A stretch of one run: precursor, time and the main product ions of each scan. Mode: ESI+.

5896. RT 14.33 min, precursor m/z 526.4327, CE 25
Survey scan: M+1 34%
89.0605: 100
133.0860: 90
177.1124: 34
179.9844: 14
259.7852: 15
327.2010: 56
336.1306: 15
397.0649: 16
460.8320: 15

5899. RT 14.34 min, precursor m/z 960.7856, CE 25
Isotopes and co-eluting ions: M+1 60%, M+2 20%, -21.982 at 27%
240.2004: 1
542.4888: 1
958.7589: 1
960.7836: 100

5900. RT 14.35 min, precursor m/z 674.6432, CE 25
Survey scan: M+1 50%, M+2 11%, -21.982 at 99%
168.6647: 1
674.6426: 100

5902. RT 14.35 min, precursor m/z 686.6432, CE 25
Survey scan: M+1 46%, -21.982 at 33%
80.1120: 2
116.8621: 2
146.1477: 2
189.0343: 2
230.0467: 2
288.9216: 3
557.4464: 2
686.6414: 100

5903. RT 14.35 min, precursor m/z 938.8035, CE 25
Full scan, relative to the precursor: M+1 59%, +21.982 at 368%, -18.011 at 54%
75.9159: 4
121.0707: 4
201.2421: 4
252.2691: 10
252.8083: 4
264.2422: 6
264.2688: 100
264.2968: 5
502.4952: 6
520.5090: 9
920.7830: 14

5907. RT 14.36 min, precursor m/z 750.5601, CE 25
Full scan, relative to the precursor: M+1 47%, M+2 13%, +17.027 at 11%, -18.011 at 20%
88.1127: 100
474.9110: 5
536.8817: 4
580.3471: 8
580.4434: 11

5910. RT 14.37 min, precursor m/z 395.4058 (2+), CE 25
97.4786: 4
97.4854: 5
123.0925: 3
337.8501: 7
358.3645: 2
386.8923: 100
387.3936: 35
395.4056: 95
522.5966: 4
715.7281: 2
732.7457: 5

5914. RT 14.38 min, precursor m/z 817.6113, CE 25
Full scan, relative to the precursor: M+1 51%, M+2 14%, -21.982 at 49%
87.9984: 3
109.8488: 3
121.8351: 3
122.1278: 3
123.8609: 3
170.8118: 3
184.0737: 22
268.1587: 3
443.6902: 3
477.7837: 4
629.7037: 4
674.6432: 3
817.6107: 100

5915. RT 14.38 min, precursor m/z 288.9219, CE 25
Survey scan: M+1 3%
88.5927: 4
90.9772: 100
97.4830: 19
103.1705: 4
124.1480: 3
215.6424: 4
220.9347: 46

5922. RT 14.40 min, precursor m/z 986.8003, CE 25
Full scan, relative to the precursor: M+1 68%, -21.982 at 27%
467.3029: 1
773.4627: 1
986.7995: 100

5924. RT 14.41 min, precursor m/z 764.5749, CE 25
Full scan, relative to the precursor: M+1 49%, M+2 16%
102.1282: 100
511.6632: 2

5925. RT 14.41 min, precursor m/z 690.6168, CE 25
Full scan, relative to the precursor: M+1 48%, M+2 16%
255.8306: 79
297.2301: 78
428.0944: 83
473.5414: 74
592.5314: 92
690.6072: 100

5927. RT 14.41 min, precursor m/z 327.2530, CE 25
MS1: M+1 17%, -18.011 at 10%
81.0707: 37
89.0604: 45
95.0860: 38
109.1017: 49
123.1172: 32
127.1119: 55
133.0858: 26
216.0459: 20
235.2060: 24
327.2513: 100

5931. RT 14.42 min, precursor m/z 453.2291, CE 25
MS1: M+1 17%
102.1282: 100
111.9963: 2
243.2370: 3

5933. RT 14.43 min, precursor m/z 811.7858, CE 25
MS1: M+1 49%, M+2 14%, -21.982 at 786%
90.1987: 5
113.8032: 1
130.6904: 2
158.5385: 2
174.4822: 2
688.6459: 2
811.7849: 100

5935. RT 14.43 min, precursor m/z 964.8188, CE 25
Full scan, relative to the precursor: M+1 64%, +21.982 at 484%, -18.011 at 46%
107.1110: 4
264.2684: 100
282.2789: 13
502.4968: 7
520.5113: 8
706.8636: 4
724.2114: 5
847.2563: 5
946.8000: 16

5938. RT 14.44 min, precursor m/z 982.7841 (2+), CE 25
80.0682: 5
95.2044: 4
97.4794: 27
97.4865: 16
151.1707: 5
181.6420: 4
221.6393: 5
232.0304: 5
265.2542: 8
282.2791: 18
299.0621: 10
300.0621: 5
355.0700: 11
357.0718: 5
359.0307: 6
380.2583: 6
575.5018: 8
577.5193: 9
603.5336: 100

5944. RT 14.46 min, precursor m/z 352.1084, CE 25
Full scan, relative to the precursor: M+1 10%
102.1282: 100
195.8882: 2
197.8114: 2
252.1135: 3

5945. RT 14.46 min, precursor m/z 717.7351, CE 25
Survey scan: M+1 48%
84.0817: 4
117.0598: 4
125.1076: 100
195.9424: 4
221.1893: 3
312.2688: 4
522.5927: 6
593.6343: 98
674.6849: 7
679.4160: 4
717.7323: 10

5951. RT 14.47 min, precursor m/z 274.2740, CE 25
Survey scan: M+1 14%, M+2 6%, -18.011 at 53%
274.1841: 2
274.2161: 3
274.2740: 100
274.3043: 4

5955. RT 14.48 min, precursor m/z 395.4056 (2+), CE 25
97.4811: 8
123.0917: 2
194.1286: 2
337.8491: 11
338.3494: 2
386.8918: 100
387.3920: 20
395.4054: 98
522.5967: 3
732.7391: 3

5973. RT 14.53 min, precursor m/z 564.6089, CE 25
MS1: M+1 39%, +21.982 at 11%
130.8917: 9
225.0982: 8
278.8396: 10
284.2950: 100
564.6071: 24

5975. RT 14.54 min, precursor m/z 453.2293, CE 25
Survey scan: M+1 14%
102.1283: 100
175.1231: 2

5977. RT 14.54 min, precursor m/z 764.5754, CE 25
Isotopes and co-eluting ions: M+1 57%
102.1283: 100

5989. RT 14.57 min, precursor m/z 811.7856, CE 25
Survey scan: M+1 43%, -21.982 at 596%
131.0323: 2
184.0747: 3
316.8553: 2
523.9665: 2
717.4000: 2
769.1024: 2
811.7852: 100

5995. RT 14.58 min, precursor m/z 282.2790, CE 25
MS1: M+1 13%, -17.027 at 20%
88.6882: 15
93.9966: 16
97.4845: 19
100.3917: 15
265.2534: 18
268.6172: 15
282.2780: 100

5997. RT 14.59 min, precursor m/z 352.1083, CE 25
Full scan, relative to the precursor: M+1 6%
102.1282: 100
202.8190: 5
236.1621: 4

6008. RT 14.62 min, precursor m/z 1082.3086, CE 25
158.9434: 79
317.3574: 85
379.7822: 87
464.0987: 85
1055.1970: 100

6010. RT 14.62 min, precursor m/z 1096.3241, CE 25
80.9477: 85
237.9251: 99
268.9016: 100
601.2577: 91

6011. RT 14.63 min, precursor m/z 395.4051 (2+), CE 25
97.4833: 4
123.0918: 3
312.7175: 2
337.8513: 11
358.3628: 4
386.8921: 91
387.3942: 22
395.4054: 100
425.8704: 2
522.5975: 4
732.7357: 3

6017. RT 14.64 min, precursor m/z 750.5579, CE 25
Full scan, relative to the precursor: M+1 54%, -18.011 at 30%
88.1127: 100
100.1046: 3
287.8180: 5
324.6677: 4
493.0778: 4
580.4361: 7

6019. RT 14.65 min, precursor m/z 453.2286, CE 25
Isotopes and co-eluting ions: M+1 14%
102.1282: 100
212.7739: 2
238.1461: 2

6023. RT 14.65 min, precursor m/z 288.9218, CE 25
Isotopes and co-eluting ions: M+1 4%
90.9773: 100
91.3018: 4
219.9004: 4
220.9344: 49

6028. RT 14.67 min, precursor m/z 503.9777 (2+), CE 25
81.0014: 20
90.7591: 20
96.5374: 18
97.4845: 26
98.6263: 18
140.1431: 63
503.9709: 34
580.3942: 68
694.0056: 20
796.7711: 17
867.8137: 100
868.7934: 23

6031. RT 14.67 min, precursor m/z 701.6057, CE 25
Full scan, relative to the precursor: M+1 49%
77.9563: 6
91.0094: 2
229.0994: 2
247.8712: 2
348.8054: 2
526.1622: 3
701.6044: 100

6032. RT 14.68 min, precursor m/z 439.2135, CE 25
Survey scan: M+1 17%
86.4146: 4
88.1127: 39
93.7796: 4
97.4797: 14
102.1282: 100
133.2300: 5
153.3965: 4
277.1107: 4

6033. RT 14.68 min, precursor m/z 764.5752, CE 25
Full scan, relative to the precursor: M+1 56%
102.1283: 100
384.3125: 2

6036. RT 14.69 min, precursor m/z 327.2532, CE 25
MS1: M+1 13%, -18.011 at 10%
80.9485: 23
81.0706: 39
89.0600: 45
95.0860: 28
109.1016: 31
119.0144: 16
125.9520: 18
127.1120: 28
235.2068: 27
267.3321: 16
271.2268: 28
278.1064: 17
327.2519: 100

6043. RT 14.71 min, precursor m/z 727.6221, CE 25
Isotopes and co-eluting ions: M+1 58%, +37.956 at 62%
134.8259: 3
274.8716: 3
348.2793: 3
537.1202: 3
719.1237: 3
727.6209: 100

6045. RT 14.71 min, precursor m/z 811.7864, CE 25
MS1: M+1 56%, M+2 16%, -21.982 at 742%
82.9603: 2
122.0524: 1
159.0833: 2
184.0764: 2
311.2213: 2
485.0862: 2
684.6470: 2
811.7851: 100

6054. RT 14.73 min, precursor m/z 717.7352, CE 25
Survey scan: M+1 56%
84.0814: 5
125.1076: 100
250.9534: 4
424.2058: 4
451.7051: 4
593.6342: 100
674.6891: 13
717.7285: 15

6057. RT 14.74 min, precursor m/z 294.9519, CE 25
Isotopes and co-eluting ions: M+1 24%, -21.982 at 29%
164.9208: 31
189.7921: 26
277.2155: 47
294.9525: 100

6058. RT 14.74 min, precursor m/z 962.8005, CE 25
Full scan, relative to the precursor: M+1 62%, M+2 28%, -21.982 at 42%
87.9857: 2
105.8562: 2
106.9782: 5
962.8000: 100

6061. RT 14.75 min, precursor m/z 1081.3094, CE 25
169.0950: 27
292.1928: 25
362.1317: 27
413.8692: 22
580.3784: 100
755.4512: 27
879.9528: 28

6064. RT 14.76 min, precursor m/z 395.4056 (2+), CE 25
97.4818: 12
144.6636: 2
164.4353: 2
168.1127: 2
202.3620: 2
206.7267: 2
244.7379: 2
276.5745: 2
296.9516: 3
315.0052: 2
337.8489: 16
338.3509: 3
340.2739: 3
358.3626: 3
386.8922: 100
387.3939: 30
395.4052: 100
405.5428: 2
522.5991: 5
612.4810: 2
732.7400: 6
762.0029: 3

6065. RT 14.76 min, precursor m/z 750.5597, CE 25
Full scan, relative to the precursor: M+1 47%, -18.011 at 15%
88.1127: 100
93.2476: 4
97.4836: 5
198.1780: 3
331.5071: 4

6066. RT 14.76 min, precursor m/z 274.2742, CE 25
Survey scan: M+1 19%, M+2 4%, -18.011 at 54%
79.0564: 2
274.2740: 100

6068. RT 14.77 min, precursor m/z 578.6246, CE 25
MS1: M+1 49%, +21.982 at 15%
85.1020: 30
130.9372: 14
139.1561: 14
256.2631: 76
272.9416: 17
284.2936: 100
353.7048: 17
408.1540: 15
463.4913: 14

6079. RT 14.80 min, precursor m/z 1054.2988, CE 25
91.0580: 30
148.0998: 9
149.0460: 16
167.0558: 41
221.0847: 26
225.0428: 44
229.8466: 9
239.0950: 75
281.0535: 13
285.0097: 22
295.1050: 9
299.0622: 93
344.9757: 16
355.0703: 100
359.0299: 71
400.9854: 13
415.0368: 26
429.0908: 26

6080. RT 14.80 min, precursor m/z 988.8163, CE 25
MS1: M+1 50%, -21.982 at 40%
91.8672: 2
92.9531: 3
100.1380: 2
109.8619: 3
109.8682: 4
152.1880: 2
153.9749: 2
228.0589: 3
381.4362: 3
859.0008: 3
988.8160: 100

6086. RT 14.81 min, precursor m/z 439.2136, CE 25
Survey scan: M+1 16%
88.1127: 35
97.4825: 6
101.7804: 5
102.1282: 100
247.3813: 4
270.4339: 5

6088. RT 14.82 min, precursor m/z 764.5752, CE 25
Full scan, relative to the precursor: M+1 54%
102.1282: 100

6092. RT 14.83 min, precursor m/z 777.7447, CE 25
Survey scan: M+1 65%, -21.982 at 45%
87.9906: 3
139.0945: 4
175.1885: 3
208.2154: 3
212.8705: 3
216.9246: 4
307.0227: 4
535.5176: 14
777.7422: 100

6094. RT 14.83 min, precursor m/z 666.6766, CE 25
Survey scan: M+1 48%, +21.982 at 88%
80.1040: 6
101.9449: 6
134.1550: 7
155.1813: 6
220.1215: 6
266.2829: 10
279.9095: 5
280.2988: 7
284.2951: 22
302.3081: 8
382.4052: 8
392.1874: 6
551.5045: 14
580.2849: 10
599.6481: 7
648.5557: 7
648.6647: 100

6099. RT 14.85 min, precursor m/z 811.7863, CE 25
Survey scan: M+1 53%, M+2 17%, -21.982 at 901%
536.3810: 2
538.4305: 2
759.3643: 2
764.5811: 2
811.7858: 100

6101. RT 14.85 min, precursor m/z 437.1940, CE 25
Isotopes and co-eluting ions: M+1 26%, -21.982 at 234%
76.6947: 4
80.7211: 4
97.4815: 12
147.6876: 4
301.5797: 4
369.9535: 4
434.4768: 5
437.1927: 100

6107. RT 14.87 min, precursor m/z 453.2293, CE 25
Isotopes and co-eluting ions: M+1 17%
102.1283: 100
106.9756: 2
162.1147: 2
370.3579: 2

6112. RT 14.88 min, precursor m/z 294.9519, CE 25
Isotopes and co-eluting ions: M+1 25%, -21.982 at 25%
96.9222: 24
97.8803: 21
164.9205: 35
294.9513: 100

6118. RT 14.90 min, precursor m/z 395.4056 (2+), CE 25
89.1476: 2
89.4011: 2
97.4835: 5
126.3620: 2
126.5951: 2
127.5624: 2
143.0742: 2
184.7750: 2
197.6050: 2
337.8498: 10
358.3639: 3
372.8803: 3
386.8921: 97
387.3945: 31
395.4054: 100
520.0762: 2
522.5961: 4
703.5234: 2
732.7347: 6
782.3932: 2

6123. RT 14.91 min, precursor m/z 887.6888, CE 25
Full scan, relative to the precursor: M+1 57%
133.1709: 3
144.9680: 3
147.9044: 3
184.0727: 6
186.0664: 3
887.6865: 100

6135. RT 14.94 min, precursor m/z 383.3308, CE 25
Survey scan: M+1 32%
81.0706: 8
102.9280: 4
209.0346: 3
371.3391: 4
383.3303: 100

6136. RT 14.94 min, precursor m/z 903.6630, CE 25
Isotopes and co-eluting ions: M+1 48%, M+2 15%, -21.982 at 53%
79.8951: 8
184.0740: 47
185.0770: 17
386.4257: 11
562.0383: 11
872.5520: 10
903.6592: 100

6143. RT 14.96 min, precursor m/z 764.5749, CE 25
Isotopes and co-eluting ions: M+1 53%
102.1282: 100

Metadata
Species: Homo sapiens
Instrument: Thermo Q Exactive Orbitrap
Strain: RCC4
Medium: DMEM with 10% fetal bovine serum
Genotype: STBD1 knockdown (shSTBD1)
Material: renal cancer cells
Extract: methanol-chloroform lipid extraction
Method: positive ion mode
Data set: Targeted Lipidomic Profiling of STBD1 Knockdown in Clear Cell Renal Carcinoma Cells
